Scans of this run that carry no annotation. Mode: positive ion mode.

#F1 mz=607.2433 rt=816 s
95.0852 (5)
97.1010 (4)
101.0590 (2)
106.8757 (2)
109.1011 (4)
121.1004 (2)
123.1170 (2)
135.1165 (3)
138.9676 (2)
138.9781 (2)
187.0956 (2)
189.0214 (5)
207.0324 (8)
285.0789 (2)
297.0796 (1)
315.0892 (2)
323.0939 (31)
333.1133 (4)
335.0906 (3)
341.1044 (49)
349.1060 (2)
351.1252 (2)
353.1020 (2)
367.1219 (3)
379.1203 (100)
397.1306 (89)
495.2642 (4)
607.2384 (38)

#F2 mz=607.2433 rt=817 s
265.2225 (3)
266.2434 (2)
323.0971 (4)
361.3262 (1)
379.1203 (100)
379.9308 (4)
397.3149 (3)
467.3833 (1)
477.4255 (3)
487.1186 (1)
494.6872 (1)
503.4355 (1)
505.8680 (2)
513.2446 (1)
523.3420 (1)
531.4056 (2)
533.4427 (1)
546.4868 (1)
547.3396 (5)
548.4525 (1)
549.4460 (5)
551.5261 (7)
589.3084 (15)
590.2654 (2)
592.3840 (2)

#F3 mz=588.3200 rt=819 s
107.0490 (7)
108.0523 (2)
133.0645 (3)
134.0676 (1)
135.0801 (100)
136.0834 (55)
137.0865 (9)
161.0956 (3)
162.0989 (2)
173.0956 (3)
174.0991 (3)
191.1062 (48)
192.1095 (38)
193.1120 (12)
267.1378 (2)
268.1406 (3)
269.1435 (2)
286.1516 (2)
325.1790 (2)
326.1829 (5)
327.1852 (4)
419.2205 (4)
420.2241 (13)
421.2270 (22)
459.2439 (2)
476.2502 (3)
477.2530 (7)
571.2946 (4)

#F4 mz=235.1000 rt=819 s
97.1009 (2)
109.1007 (1)
118.1221 (1)
123.0434 (2)
123.1165 (1)
135.0794 (1)
137.0589 (2)
149.0228 (100)
151.0748 (5)
161.0952 (2)
165.0903 (7)
167.0331 (5)
175.1115 (1)
179.1058 (5)
193.1216 (2)
207.1736 (1)
217.1581 (2)
217.1944 (1)

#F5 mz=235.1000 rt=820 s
69.0917 (42)
97.0857 (24)
109.1308 (5)
111.1497 (8)
118.1397 (31)
121.1372 (2)
123.0884 (8)
125.0936 (4)
135.1518 (4)
137.1306 (16)
147.0491 (5)
149.0106 (82)
149.8292 (5)
151.1502 (42)
153.1651 (2)
161.0905 (11)
165.1004 (43)
167.1266 (14)
175.1748 (9)
177.1150 (8)
179.0485 (38)
189.1799 (13)
193.2058 (19)
199.2005 (6)
207.2517 (20)
216.2263 (2)
217.1911 (100)
218.1894 (8)

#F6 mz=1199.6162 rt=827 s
263.2256 (2)
323.1551 (3)
451.2223 (3)
499.3797 (2)
592.4000 (2)
601.4560 (2)
631.2826 (2)
741.4445 (4)
783.6090 (3)
801.4789 (5)
807.7322 (3)
851.5955 (3)
893.4901 (3)
941.7228 (4)
979.5342 (4)
995.7065 (5)
1007.7456 (2)
1008.5365 (3)
1051.6366 (26)
1057.2239 (2)
1069.6808 (11)
1094.6573 (5)
1097.6805 (7)
1123.6595 (4)
1139.7010 (3)
1141.6631 (100)
1142.3763 (4)
1182.0020 (2)

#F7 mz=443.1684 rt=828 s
145.1087 (2)
221.1782 (3)
226.1289 (2)
235.0664 (14)
255.2476 (3)
277.1426 (10)
289.2870 (2)
295.1916 (2)
299.2102 (3)
309.2863 (2)
311.2449 (3)
313.3478 (2)
324.3534 (3)
329.2385 (3)
338.9633 (1)
343.2503 (3)
355.2892 (3)
356.3696 (2)
380.3566 (2)
383.2824 (9)
385.3391 (3)
387.1329 (4)
401.2232 (7)
407.4120 (6)
411.3114 (3)
413.3426 (2)
425.1889 (100)
426.2757 (8)

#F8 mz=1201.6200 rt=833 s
511.6611 (4)
602.6132 (5)
650.7522 (5)
698.5476 (8)
699.5082 (11)
743.7605 (10)
811.6802 (7)
851.6125 (6)
852.6964 (6)
853.5544 (6)
870.6881 (5)
917.2247 (6)
1051.8123 (7)
1052.7520 (30)
1053.6541 (40)
1054.5500 (4)
1071.7380 (12)
1098.6436 (15)
1099.8716 (11)
1109.0446 (5)
1121.6755 (6)
1142.8229 (32)
1143.6656 (100)
1145.3094 (5)
1165.8157 (10)
1166.8784 (7)
1183.4908 (7)
1184.9281 (5)

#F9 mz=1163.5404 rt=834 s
1120.6993 (17)
1145.8081 (5)
1146.7435 (100)

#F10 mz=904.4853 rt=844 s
101.0595 (72)
111.0437 (43)
115.0750 (58)
129.0542 (32)
147.0647 (4)
153.0903 (1)
165.0916 (1)
169.0854 (18)
183.1009 (64)
187.0958 (88)
201.1114 (50)
227.1269 (5)
241.1426 (100)
245.1370 (1)
255.1581 (53)
259.1531 (3)
287.1480 (19)
301.1635 (50)
315.1792 (6)
369.1892 (3)
373.1842 (11)
387.2001 (24)
401.2176 (3)
427.2308 (9)
441.2463 (12)
487.2507 (6)
501.2744 (2)
573.2874 (1)

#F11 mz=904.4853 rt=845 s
241.1209 (11)
255.1380 (13)
287.0919 (6)
301.1673 (26)
315.2095 (8)
387.1698 (15)
401.3542 (4)
427.2736 (6)
441.2561 (30)
455.2875 (9)
487.2914 (40)
501.3529 (37)
515.3550 (4)
573.3983 (11)
587.3411 (14)
627.4792 (30)
629.4697 (4)
641.4109 (35)
687.4196 (100)
701.4934 (13)
715.4778 (12)
755.5804 (4)
769.4540 (5)
773.4514 (17)
815.4991 (18)
827.4972 (41)
833.4976 (4)
887.4855 (7)

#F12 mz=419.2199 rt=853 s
107.0157 (6)
123.1500 (2)
127.0683 (5)
134.9966 (100)
149.0279 (3)
169.1493 (2)
257.2244 (2)
265.1910 (3)
275.2037 (11)
291.2092 (2)
293.2366 (8)
317.2335 (3)
325.2991 (7)
333.1533 (3)
341.7636 (3)
345.1478 (3)
347.3109 (3)
359.2580 (6)
362.3743 (3)
363.2035 (7)
373.3622 (9)
374.3624 (3)
375.2431 (3)
377.1333 (3)
383.1685 (5)
391.3249 (2)
401.2864 (49)
402.2322 (53)

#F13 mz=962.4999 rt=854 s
209.1049 (6)
227.2635 (4)
385.1311 (2)
467.6780 (1)
492.2137 (1)
493.3152 (81)
494.2209 (2)
494.9988 (2)
777.4969 (100)
778.2815 (4)
779.5956 (1)
802.1224 (1)
813.5242 (1)
826.9874 (2)
832.2942 (3)
853.7053 (1)
875.4860 (1)
876.4556 (1)
919.2042 (1)
927.6539 (1)
944.3795 (6)
945.6448 (30)

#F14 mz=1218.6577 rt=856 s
101.0595 (12)
106.8730 (1)
111.0438 (54)
129.0542 (44)
147.0647 (7)
165.0905 (2)
175.0752 (3)
183.1009 (42)
193.0829 (1)
201.1114 (100)
221.0803 (5)
255.1585 (24)
265.1455 (1)
273.1662 (2)
275.1270 (1)
293.1362 (3)
311.1475 (7)
329.1581 (14)
365.1931 (1)
383.2049 (6)
401.2156 (24)
421.1851 (2)
511.2523 (3)
529.2588 (2)
601.3198 (3)
665.0474 (1)
755.7413 (1)

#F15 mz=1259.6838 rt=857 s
529.5532 (7)
535.3748 (3)
583.5565 (3)
601.2912 (10)
621.5247 (3)
654.2980 (5)
801.7606 (25)
897.3335 (10)
926.3882 (6)
929.7119 (8)
952.5007 (2)
978.0374 (6)
1001.6384 (15)
1109.4443 (4)
1113.3037 (4)
1129.5768 (6)
1173.0684 (2)
1174.6705 (7)
1201.7979 (100)
1219.2699 (4)
1242.0828 (6)

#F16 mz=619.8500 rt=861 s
101.0597 (18)
111.0438 (61)
112.0474 (13)
129.0540 (60)
130.0571 (7)
147.0654 (7)
149.0230 (12)
183.1009 (48)
184.1040 (14)
192.1068 (9)
201.1113 (100)
202.1145 (28)
203.1180 (8)
228.1346 (33)
229.1374 (17)
255.1597 (13)
268.0048 (6)
268.1570 (6)
269.2271 (6)
311.1481 (6)
328.1892 (11)
328.6870 (16)
329.1859 (22)
330.1565 (7)
384.2141 (7)
401.2183 (20)
402.2176 (22)
610.8286 (6)

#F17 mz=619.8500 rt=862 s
418.3083 (1)
419.2925 (1)
511.4196 (1)
566.0140 (1)
574.7361 (12)
575.3640 (3)
593.3038 (2)
602.4597 (21)
610.9677 (100)
612.0167 (1)

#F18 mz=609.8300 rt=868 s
101.0594 (13)
111.0437 (54)
129.0541 (42)
147.0647 (7)
149.0443 (11)
183.1008 (36)
192.1060 (10)
201.1113 (82)
221.0834 (22)
228.1348 (60)
239.0939 (12)
255.1580 (12)
273.1685 (6)
281.0499 (10)
285.0085 (14)
299.0608 (14)
311.1479 (4)
328.1868 (25)
329.1582 (10)
355.0686 (100)
383.2047 (6)
400.9834 (8)
401.2154 (27)
415.0351 (9)
418.9942 (5)
473.2708 (2)
489.0532 (3)
601.3198 (3)

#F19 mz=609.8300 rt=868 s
201.0622 (5)
221.0969 (5)
281.0626 (5)
328.2084 (14)
355.0976 (100)
371.0883 (6)
383.2366 (4)
392.2106 (12)
401.2200 (35)
409.7115 (15)
418.3018 (20)
428.3003 (10)
437.0457 (7)
473.7143 (10)
492.2145 (15)
501.1973 (31)
509.8235 (68)
528.3516 (27)
529.3412 (7)
537.1718 (25)
556.2570 (8)
565.0241 (19)
573.8079 (31)
577.1247 (6)
583.3881 (19)
592.2362 (63)
593.0703 (10)
601.3416 (31)

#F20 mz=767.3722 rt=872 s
101.0595 (2)
103.0387 (100)
104.0421 (7)
121.0645 (7)
122.0678 (1)
131.0700 (1)
133.0854 (7)
147.0647 (9)
147.0799 (6)
148.0680 (1)
148.0828 (1)
149.0955 (2)
163.1109 (1)
165.0903 (7)
166.0941 (2)
177.1116 (1)
191.0916 (2)
191.1054 (2)
209.1170 (1)
233.1893 (13)
234.1926 (5)
235.1171 (4)
247.2037 (1)
259.2042 (1)
277.2154 (17)
278.2187 (8)

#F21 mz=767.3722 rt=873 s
175.1085 (4)
191.0425 (8)
233.1891 (10)
235.1119 (36)
236.2022 (5)
255.1655 (6)
259.1790 (4)
277.2330 (48)
278.2742 (12)
279.1628 (17)
299.1490 (7)
303.2451 (5)
321.2221 (24)
322.2928 (7)
323.2409 (8)
367.2660 (7)
385.2870 (3)
411.3063 (3)
455.2246 (6)
624.8505 (3)
625.6945 (11)
635.3123 (11)
636.0723 (7)
637.3960 (15)
638.5446 (6)
728.6488 (14)
749.5607 (100)
750.5673 (86)

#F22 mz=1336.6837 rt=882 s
287.1042 (9)
301.1207 (15)
315.2432 (8)
441.4362 (4)
473.3109 (17)
487.3085 (48)
501.3429 (27)
573.3114 (4)
627.3723 (5)
673.3870 (45)
687.3669 (60)
701.5087 (19)
755.6049 (3)
813.4761 (5)
815.5825 (9)
859.5175 (20)
873.5067 (89)
887.5255 (47)
959.5145 (4)
1001.6282 (5)
1015.6359 (8)
1059.7249 (55)
1073.6102 (100)
1087.7673 (3)
1187.7352 (8)
1201.7284 (20)
1259.7202 (90)
1319.8064 (15)

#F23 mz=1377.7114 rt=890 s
487.3536 (21)
507.2295 (7)
673.3527 (8)
687.6071 (7)
719.5767 (9)
753.5009 (9)
874.6742 (8)
887.5979 (10)
891.8378 (7)
907.9122 (7)
911.8508 (9)
913.4843 (10)
934.8281 (10)
1013.8173 (8)
1029.6179 (12)
1078.6198 (11)
1079.6672 (11)
1093.1711 (23)
1094.0996 (7)
1095.0688 (13)
1113.8154 (9)
1117.5396 (7)
1184.0867 (11)
1278.7130 (28)
1300.6312 (12)
1303.7970 (12)
1318.7091 (8)
1377.7290 (100)

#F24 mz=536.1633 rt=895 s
147.0653 (5)
149.0445 (59)
167.0550 (14)
221.0838 (11)
223.0629 (11)
225.0424 (4)
239.0943 (7)
281.0504 (70)
283.0293 (2)
297.0817 (1)
299.0609 (100)
326.9648 (7)
341.0168 (9)
344.9756 (25)
355.0688 (3)
359.0276 (15)
415.0354 (42)
417.8581 (1)
476.8669 (1)
503.1071 (1)

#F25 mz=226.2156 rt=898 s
84.0233 (1)
109.1303 (3)
111.1254 (6)
123.0689 (13)
125.1236 (5)
126.1460 (2)
127.1586 (12)
134.1156 (2)
141.1873 (45)
142.0953 (2)
149.1832 (5)
150.1176 (33)
154.1689 (5)
155.1191 (9)
165.0048 (7)
166.1091 (84)
170.1912 (4)
179.2110 (5)
180.1674 (15)
180.8573 (4)
183.1205 (3)
184.1834 (8)
192.1162 (2)
194.2035 (17)
198.2449 (7)
208.1459 (100)
209.2027 (80)

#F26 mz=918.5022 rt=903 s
201.1185 (4)
241.0951 (9)
255.1171 (21)
301.0913 (24)
315.1648 (22)
387.1658 (11)
401.2068 (16)
441.2571 (30)
455.2718 (29)
501.3007 (61)
515.3103 (19)
529.3430 (5)
587.3543 (18)
601.3314 (8)
629.4867 (4)
641.3846 (48)
655.4460 (24)
701.4548 (100)
715.4824 (14)
729.4624 (7)
769.4673 (6)
783.5781 (4)
787.5540 (17)
829.4584 (23)
833.3600 (8)
841.5839 (45)
847.6040 (5)
901.5244 (10)

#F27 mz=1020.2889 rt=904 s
121.0273 (1)
149.0227 (53)
193.0488 (100)
199.0744 (8)
217.0851 (8)
227.2005 (3)
235.0953 (6)
261.1108 (5)
341.0639 (20)
359.0743 (16)
385.0901 (71)
427.1367 (25)
453.1524 (3)
533.1062 (6)
577.1317 (22)
619.1765 (4)
645.1897 (2)
725.1422 (2)
769.1735 (5)
917.1900 (6)
1003.2629 (21)

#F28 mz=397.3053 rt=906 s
135.1500 (4)
149.0965 (4)
208.0803 (4)
239.1893 (4)
251.1930 (4)
257.1336 (5)
265.1209 (6)
267.1255 (10)
275.2779 (6)
279.2205 (4)
285.2090 (8)
299.2646 (7)
309.2010 (9)
319.2454 (6)
323.0908 (9)
324.3620 (4)
333.2735 (4)
337.2193 (32)
339.3551 (7)
341.2751 (7)
350.3980 (5)
351.3803 (7)
361.2951 (12)
365.3612 (9)
369.2727 (5)
378.3591 (5)
379.2878 (100)
380.3039 (20)

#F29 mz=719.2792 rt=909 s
291.2137 (5)
437.4092 (6)
501.3906 (7)
505.3893 (5)
513.5457 (6)
536.7072 (6)
544.4890 (5)
547.4384 (6)
560.1918 (6)
577.4313 (6)
587.8401 (13)
591.3726 (5)
601.0388 (6)
607.5881 (5)
617.8475 (9)
621.7105 (10)
629.8833 (6)
643.4709 (8)
656.4711 (5)
659.4427 (11)
661.6790 (8)
675.3401 (9)
688.4220 (5)
689.5444 (5)
700.4752 (12)
701.6279 (100)
702.6132 (44)
710.6957 (14)

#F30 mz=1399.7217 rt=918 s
401.2477 (7)
541.3344 (2)
595.5314 (2)
650.5096 (3)
669.5237 (3)
735.5104 (4)
741.5422 (6)
801.4331 (9)
851.7130 (6)
853.5341 (3)
929.6405 (7)
941.6827 (6)
1007.7020 (2)
1013.6946 (3)
1051.4323 (7)
1123.7494 (5)
1132.6127 (3)
1179.7628 (5)
1207.8304 (2)
1233.8257 (3)
1251.6847 (29)
1269.7838 (5)
1297.8818 (21)
1313.8892 (3)
1341.0360 (7)
1341.8136 (100)
1342.8649 (4)
1381.9709 (3)

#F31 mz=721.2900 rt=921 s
184.1024 (12)
338.6565 (10)
365.2868 (13)
387.3196 (13)
401.2888 (11)
445.4507 (14)
449.2996 (20)
489.4653 (12)
517.3736 (12)
589.4384 (21)
602.8455 (13)
622.8463 (15)
639.6992 (13)
645.5449 (12)
646.5272 (24)
647.5720 (10)
649.4445 (11)
658.4391 (15)
661.4791 (100)
662.4370 (13)
663.5007 (36)
677.4541 (15)
683.0424 (15)
685.4845 (27)
689.6860 (13)
702.9203 (55)
703.6183 (71)
704.5881 (67)

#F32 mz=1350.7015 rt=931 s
101.0594 (100)
111.0437 (51)
115.0750 (93)
129.0543 (22)
169.0852 (15)
183.1008 (59)
187.0958 (70)
201.1114 (47)
227.1261 (7)
241.1427 (71)
255.1579 (60)
272.7216 (5)
287.1480 (29)
301.1636 (75)
315.1792 (18)
373.1845 (16)
387.1978 (22)
401.2187 (5)
404.9839 (4)
441.2436 (12)
461.1640 (4)
487.2502 (12)
501.2616 (6)
508.4023 (5)
613.3060 (5)
915.7921 (4)
1009.6902 (4)
1159.5220 (6)

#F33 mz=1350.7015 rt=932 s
301.2055 (11)
315.2693 (14)
387.1744 (5)
441.3331 (12)
487.2874 (39)
501.2526 (47)
515.3602 (15)
573.4802 (6)
587.4495 (4)
627.4117 (5)
673.4449 (17)
687.4769 (62)
701.4691 (44)
715.5120 (9)
773.5309 (9)
815.4993 (8)
873.5406 (35)
887.5411 (100)
901.5936 (43)
1001.6892 (5)
1015.5588 (12)
1073.6534 (93)
1087.6852 (80)
1201.8080 (12)
1215.8362 (20)
1272.8715 (5)
1273.7300 (86)
1333.8215 (29)

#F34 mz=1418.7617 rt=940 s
101.0594 (14)
111.0437 (52)
129.0541 (43)
147.0646 (7)
149.0959 (2)
165.0906 (2)
175.0744 (3)
183.1008 (46)
193.0844 (2)
201.1113 (100)
221.0799 (6)
255.1579 (24)
265.1420 (2)
273.1682 (2)
293.1373 (4)
311.1475 (7)
329.1582 (13)
365.1952 (1)
383.2047 (7)
401.2153 (27)
403.1721 (1)
421.1836 (2)
455.2622 (1)
511.2505 (2)
529.2626 (1)
583.3061 (1)
601.3204 (3)

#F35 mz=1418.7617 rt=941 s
383.2457 (1)
401.3118 (7)
529.3785 (4)
583.4132 (2)
601.3467 (8)
711.4972 (1)
729.3884 (9)
783.4803 (3)
801.5100 (14)
911.5881 (1)
929.5839 (10)
983.6954 (3)
1001.5975 (17)
1111.7714 (2)
1129.6909 (7)
1183.7288 (3)
1201.7401 (15)
1311.8060 (5)
1328.6233 (2)
1329.7844 (32)
1347.8795 (1)
1365.8871 (2)
1383.1899 (1)
1383.9775 (7)
1401.8307 (100)
1402.8096 (2)

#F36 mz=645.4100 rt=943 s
191.1087 (16)
192.1335 (15)
323.3199 (14)
325.3031 (20)
326.2708 (28)
327.3652 (28)
328.2425 (23)
329.2458 (22)
339.2219 (12)
420.2740 (12)
421.3011 (31)
422.3685 (33)
455.3944 (11)
457.3941 (20)
459.3740 (36)
476.3401 (25)
477.3459 (47)
478.4052 (98)
495.3667 (16)
533.5438 (14)
571.4287 (14)
587.5076 (24)
592.4245 (17)
610.5299 (57)
627.4358 (62)
628.4298 (99)
629.0305 (15)
637.0181 (100)

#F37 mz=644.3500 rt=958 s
107.0489 (5)
133.0644 (11)
134.0675 (6)
135.0800 (78)
136.0834 (40)
137.0865 (5)
147.0799 (6)
148.0832 (4)
159.0801 (4)
160.0831 (3)
161.0955 (9)
162.0989 (5)
173.0955 (11)
174.0990 (8)
189.0906 (3)
191.1061 (100)
192.1093 (77)
193.1119 (20)
324.1662 (3)
325.1786 (7)
326.1823 (12)
327.1851 (7)
421.2265 (3)
459.2413 (4)
475.2475 (3)
476.2502 (11)
477.2526 (21)
644.3450 (2)

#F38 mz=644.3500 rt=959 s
135.0594 (8)
174.1235 (4)
191.0527 (15)
192.0887 (13)
193.0818 (6)
209.1215 (4)
323.1966 (4)
325.2148 (12)
326.2291 (20)
327.2416 (18)
328.2432 (14)
329.2708 (9)
419.4014 (6)
420.2943 (16)
421.2872 (15)
458.3061 (7)
459.3145 (13)
475.3692 (12)
476.3319 (55)
477.3386 (100)
494.3843 (8)
495.3413 (12)
533.4075 (4)
579.4544 (4)
591.3890 (17)
609.4255 (23)
626.4811 (8)
627.4370 (39)

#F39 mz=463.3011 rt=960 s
115.0938 (3)
123.1289 (2)
185.1673 (18)
199.1995 (5)
301.3670 (5)
302.2903 (9)
362.3821 (4)
370.7217 (9)
376.3762 (6)
385.3774 (4)
386.3896 (13)
387.2473 (3)
400.4124 (3)
403.3299 (5)
405.2927 (85)
407.4314 (4)
417.4275 (3)
419.3055 (2)
421.2834 (3)
422.1353 (2)
427.4456 (7)
428.3496 (5)
431.3720 (4)
444.5385 (9)
445.4196 (62)
446.2459 (100)
447.0316 (5)
454.9921 (22)

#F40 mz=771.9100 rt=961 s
287.2119 (7)
288.1073 (4)
301.2322 (13)
302.2039 (5)
450.4623 (4)
465.3700 (4)
487.2929 (9)
488.4104 (5)
489.2652 (5)
501.1511 (4)
502.5873 (4)
539.2325 (5)
540.0300 (5)
546.3245 (5)
547.3005 (5)
632.2490 (16)
632.9998 (28)
633.8606 (4)
639.2786 (48)
640.0400 (100)
641.0643 (4)
651.4380 (3)
703.8599 (7)
711.3561 (3)
732.8237 (52)
733.4642 (33)
754.0535 (34)
755.5299 (7)

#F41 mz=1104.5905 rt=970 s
241.1315 (9)
255.1390 (13)
301.2042 (33)
315.2387 (10)
387.2515 (20)
441.2470 (35)
455.3360 (24)
487.3061 (19)
501.3057 (58)
515.4460 (11)
573.2457 (9)
587.4434 (20)
627.4349 (9)
641.4148 (36)
687.4245 (68)
701.4649 (60)
773.5562 (16)
787.5033 (9)
827.4240 (43)
841.5150 (42)
887.5094 (100)
901.5885 (11)
915.6014 (16)
955.6766 (14)
973.6130 (10)
1015.5505 (36)
1027.6108 (40)
1104.5795 (10)

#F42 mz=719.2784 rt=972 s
401.3629 (4)
402.3109 (4)
418.3809 (7)
419.3967 (6)
420.2668 (3)
510.6769 (4)
574.8540 (5)
575.6014 (2)
592.4218 (5)
602.7820 (3)
610.7010 (7)
611.4788 (6)
653.9293 (3)
659.4633 (2)
666.2340 (2)
667.0703 (2)
673.3143 (2)
674.8113 (21)
675.5604 (25)
683.7040 (3)
684.5447 (4)
685.4882 (3)
689.9449 (2)
694.1737 (4)
702.3301 (28)
703.1926 (22)
711.1184 (100)
712.1636 (7)

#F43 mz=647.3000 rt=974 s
101.0594 (14)
111.0437 (12)
115.0749 (5)
129.0541 (6)
169.0853 (5)
183.1008 (7)
187.0957 (22)
201.1114 (6)
207.1113 (2)
214.1191 (5)
227.1268 (3)
241.1425 (14)
245.1374 (2)
255.1580 (3)
259.1532 (1)
287.1478 (3)
301.1635 (2)
307.1633 (4)
314.1711 (3)
373.1838 (6)
387.1999 (3)
407.2154 (1)
427.2306 (2)
559.2743 (1)
563.3679 (10)
573.2879 (1)
590.2615 (2)
647.2956 (100)

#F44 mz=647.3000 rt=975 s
241.1772 (3)
255.1113 (5)
287.1384 (4)
301.1220 (8)
387.2151 (4)
404.2592 (4)
407.2888 (4)
445.7156 (4)
487.3877 (4)
488.7927 (10)
507.4512 (4)
508.7984 (19)
515.8024 (50)
536.3979 (4)
538.1545 (4)
538.8230 (100)
539.9277 (3)
545.6939 (18)
546.5775 (3)
547.4754 (4)
563.4412 (14)
581.9568 (6)
590.3456 (3)
591.4065 (3)
608.9073 (28)
629.4699 (18)
630.4554 (9)
638.3206 (5)

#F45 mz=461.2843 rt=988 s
255.2026 (9)
303.2722 (5)
307.1893 (8)
319.6607 (8)
321.3429 (12)
329.2325 (11)
339.1019 (9)
345.4117 (5)
347.4317 (8)
349.4249 (12)
367.3546 (5)
373.2792 (6)
387.3279 (11)
389.4264 (5)
398.3797 (5)
401.2616 (27)
402.2875 (5)
403.3157 (19)
404.2358 (6)
405.2657 (39)
407.1468 (6)
415.3833 (14)
416.2357 (7)
419.4085 (12)
425.3503 (10)
429.3578 (17)
443.3483 (100)
444.2924 (38)

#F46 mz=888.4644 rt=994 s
312.1044 (5)
419.3038 (10)
493.3131 (100)
496.4139 (6)
516.5400 (6)
569.3181 (13)
570.3724 (5)
671.1957 (5)
703.3787 (90)
714.8625 (5)
728.0946 (5)
735.1252 (7)
736.3986 (7)
737.4563 (36)
758.5308 (5)
777.4762 (57)
796.1453 (5)
801.7157 (6)
827.7444 (12)
828.9056 (8)
844.4879 (6)
845.2665 (6)
850.6309 (4)
852.5405 (10)
853.6885 (5)
866.9961 (6)
870.2728 (14)
871.3408 (33)

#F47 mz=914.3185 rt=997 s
149.0229 (100)
193.0491 (79)
199.0747 (23)
217.0851 (21)
235.0958 (29)
237.0748 (14)
243.1002 (2)
255.0869 (3)
261.1111 (9)
279.1224 (7)
303.1571 (3)
341.0645 (17)
359.0748 (17)
383.1106 (10)
385.0906 (26)
401.1217 (23)
403.1005 (10)
427.1370 (25)
429.1165 (16)
469.1843 (2)
471.1623 (6)
495.2024 (4)
575.1516 (4)
577.1327 (5)
619.1787 (8)
663.2047 (8)
811.2203 (23)
897.2919 (59)

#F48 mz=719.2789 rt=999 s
101.0595 (18)
111.0438 (69)
112.0473 (6)
129.0541 (51)
147.0646 (7)
155.1050 (3)
183.1008 (42)
184.0717 (6)
184.1056 (7)
196.0313 (3)
201.1114 (100)
202.1155 (15)
228.1349 (30)
255.1577 (14)
256.1593 (4)
273.1671 (4)
277.7323 (4)
280.1313 (3)
328.1867 (11)
328.6893 (10)
329.1606 (12)
401.2159 (23)
402.2199 (13)
403.2159 (3)
478.3021 (3)
586.2849 (3)
594.6808 (3)
626.4210 (3)

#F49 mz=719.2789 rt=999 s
255.1809 (2)
401.1743 (8)
402.2507 (3)
418.2308 (11)
419.3522 (5)
510.1476 (8)
529.5159 (3)
574.4705 (5)
592.9760 (2)
601.5482 (7)
602.3910 (2)
610.2272 (14)
610.9742 (6)
619.2886 (3)
637.4134 (3)
638.1649 (3)
657.2809 (2)
665.1415 (3)
665.9850 (3)
674.2172 (42)
674.9059 (18)
683.4572 (4)
692.7939 (9)
700.7026 (4)
701.7186 (35)
702.4355 (16)
710.1443 (100)
710.9950 (18)

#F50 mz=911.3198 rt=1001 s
486.5679 (12)
550.5214 (10)
562.7440 (11)
570.3077 (27)
571.5659 (14)
581.4646 (9)
585.2782 (9)
602.7059 (9)
627.3295 (10)
717.0065 (9)
718.5739 (9)
723.2977 (21)
739.7222 (13)
761.5643 (10)
771.4702 (18)
780.3125 (10)
810.6904 (19)
811.4869 (9)
822.7350 (15)
835.6698 (14)
848.4863 (12)
850.7010 (28)
851.5475 (21)
854.4877 (10)
865.5782 (11)
875.5658 (19)
893.6709 (100)
894.5765 (29)

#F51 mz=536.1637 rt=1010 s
147.0651 (6)
149.0443 (69)
167.0547 (16)
207.0312 (1)
221.0833 (12)
223.0626 (9)
225.0419 (9)
239.0936 (6)
281.0500 (70)
283.0292 (3)
285.0077 (1)
299.0605 (100)
324.9859 (2)
326.9642 (10)
341.0163 (8)
344.9749 (33)
355.0687 (3)
359.0270 (13)
399.0037 (2)
415.0346 (15)
417.8565 (2)

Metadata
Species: Homo sapiens
Instrument: LTQ Orbitrap Velos
Preparation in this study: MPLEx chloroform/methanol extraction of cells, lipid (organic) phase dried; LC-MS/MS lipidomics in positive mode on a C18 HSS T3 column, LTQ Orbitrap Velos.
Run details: material: primary lung fibroblasts; time: 0 h; treatment: icMERS-CoV infection; method: lipidomics LC-MS/MS, HSST3 column, positive mode
Data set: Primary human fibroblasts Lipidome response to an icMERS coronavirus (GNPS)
